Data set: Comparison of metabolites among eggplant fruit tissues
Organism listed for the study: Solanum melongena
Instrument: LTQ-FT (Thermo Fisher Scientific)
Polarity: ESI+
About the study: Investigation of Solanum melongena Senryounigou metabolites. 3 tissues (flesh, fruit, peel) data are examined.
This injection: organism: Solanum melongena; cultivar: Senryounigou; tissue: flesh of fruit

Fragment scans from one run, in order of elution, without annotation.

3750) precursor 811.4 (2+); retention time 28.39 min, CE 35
666.0 12
679.8 32
680.4 32
681.1 15
722.7 18
736.7 100
737.6 20
788.2 21
1164.6 19
1165.6 13

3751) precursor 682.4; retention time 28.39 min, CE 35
283.2 31
301.2 16
455.2 31
472.6 12
473.3 30
474.3 19
475.2 100
629.1 33
647.2 71
665.0 90

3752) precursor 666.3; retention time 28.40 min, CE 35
283.2 78
301.2 33
437.3 54
455.2 100
456.2 32
473.2 74
475.1 75
476.1 27
629.1 30
647.2 66

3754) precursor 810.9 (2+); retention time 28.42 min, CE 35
666.1 17
679.8 34
680.6 30
722.5 11
727.9 10
736.6 100
737.6 19
788.1 16
1164.6 20
1165.6 13

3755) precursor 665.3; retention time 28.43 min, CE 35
271.3 15
283.2 63
301.2 39
437.3 27
455.3 100
473.2 74
475.1 47
629.4 37
646.4 18
647.2 75

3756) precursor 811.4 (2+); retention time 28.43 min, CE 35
666.2 18
680.2 56
681.1 10
722.7 12
736.6 100
737.5 19
788.1 21
1164.5 18
1165.6 12
1221.6 8

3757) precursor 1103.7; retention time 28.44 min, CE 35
607.4 11
647.3 22
648.4 12
665.3 100
666.4 34
892.5 12
1043.4 35
1044.5 18
1083.6 18
1084.7 10

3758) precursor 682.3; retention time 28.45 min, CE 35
283.2 23
437.4 28
455.3 48
473.1 54
475.1 100
629.4 23
646.4 30
647.1 85
663.8 28
665.1 70

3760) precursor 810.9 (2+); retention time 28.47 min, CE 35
666.1 21
679.8 40
680.6 34
722.4 11
736.6 100
737.6 25
788.2 16
1065.5 9
1164.6 21
1165.6 12

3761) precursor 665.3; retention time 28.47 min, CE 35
283.2 40
301.2 23
429.0 8
437.3 44
453.9 13
455.2 100
473.2 80
475.1 25
629.0 17
647.2 35

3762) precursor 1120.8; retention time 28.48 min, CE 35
648.3 9
665.4 40
666.4 32
892.5 8
893.3 7
1044.6 20
1084.6 19
1088.2 10
1101.8 21
1102.6 100

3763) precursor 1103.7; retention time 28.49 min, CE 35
486.3 15
607.4 13
647.3 18
665.3 100
666.4 39
892.4 15
1043.4 28
1044.5 17
1083.7 24
1084.8 11

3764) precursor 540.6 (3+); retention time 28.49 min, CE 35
482.2 3
491.5 17
498.0 5
509.8 9
525.5 4
526.1 5
680.1 5
736.6 100
737.5 16
738.2 4

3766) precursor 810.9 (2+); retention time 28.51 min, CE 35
666.1 33
680.1 99
681.1 14
722.7 22
736.3 90
737.1 100
788.2 26
1164.6 28
1165.6 17
1221.7 14

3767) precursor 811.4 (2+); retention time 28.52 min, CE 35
666.1 17
680.1 49
681.1 15
736.7 100
737.5 17
788.2 15
1065.5 9
1164.5 18
1165.6 10
1221.7 10

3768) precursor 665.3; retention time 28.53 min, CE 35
283.2 27
301.1 20
437.2 51
454.2 28
455.2 89
473.1 100
475.3 16
629.4 22
646.3 10
647.2 41

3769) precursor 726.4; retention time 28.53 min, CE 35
269.3 59
349.3 100
351.3 25
413.2 17
475.3 13
495.4 15
511.4 24
601.9 12
635.0 15
657.1 25

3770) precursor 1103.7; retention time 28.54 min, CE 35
485.4 12
486.4 12
647.4 18
648.4 13
665.3 100
666.4 44
892.4 18
1043.5 34
1044.4 25
1083.7 25

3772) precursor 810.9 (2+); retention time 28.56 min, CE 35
665.8 12
666.6 10
680.1 60
681.1 11
722.6 15
736.6 100
737.6 18
788.2 18
1164.6 19
1165.6 11

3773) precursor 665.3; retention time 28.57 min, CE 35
436.2 11
437.3 21
454.2 29
455.2 100
472.7 16
473.3 64
475.2 29
629.3 23
645.8 15
647.0 66

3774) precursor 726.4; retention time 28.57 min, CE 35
257.2 14
269.3 100
275.1 15
349.3 73
351.5 19
495.2 33
511.3 48
645.3 15
657.3 27
709.3 20

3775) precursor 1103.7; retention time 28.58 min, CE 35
485.4 13
486.4 11
647.4 25
665.3 100
666.3 41
892.5 12
1043.4 31
1044.5 21
1083.6 20
1084.6 19

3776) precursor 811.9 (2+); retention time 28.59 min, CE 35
666.1 20
680.1 81
681.0 24
723.0 15
736.5 100
737.2 79
787.9 12
788.7 16
1164.6 27
1165.6 15

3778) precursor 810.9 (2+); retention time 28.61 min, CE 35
665.8 11
679.8 34
680.5 25
681.1 12
722.6 17
736.6 100
737.6 19
788.2 17
1164.6 17
1165.7 11

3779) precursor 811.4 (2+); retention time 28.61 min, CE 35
665.9 10
666.6 10
680.1 52
681.0 12
722.6 12
736.7 100
737.7 15
788.2 14
1164.6 18
1165.5 10

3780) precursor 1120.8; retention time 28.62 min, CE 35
648.6 8
665.3 45
666.3 54
667.4 7
892.7 22
893.5 8
1044.6 34
1084.3 7
1101.5 26
1102.5 100

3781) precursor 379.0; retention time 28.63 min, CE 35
310.0 100
311.1 13
312.1 29

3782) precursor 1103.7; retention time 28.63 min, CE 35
607.4 12
647.4 20
665.4 100
666.4 30
667.4 9
892.4 10
1043.5 34
1044.5 17
1083.5 20
1084.6 10

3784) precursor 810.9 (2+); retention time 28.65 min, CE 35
666.1 17
679.8 37
680.6 35
722.6 22
736.6 100
737.5 17
788.1 14
1164.6 23
1165.6 14
1221.6 10

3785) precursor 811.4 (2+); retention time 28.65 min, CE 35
666.1 15
680.1 51
680.9 10
722.7 13
736.6 100
737.4 19
788.7 11
1164.6 19
1165.5 12
1221.6 11
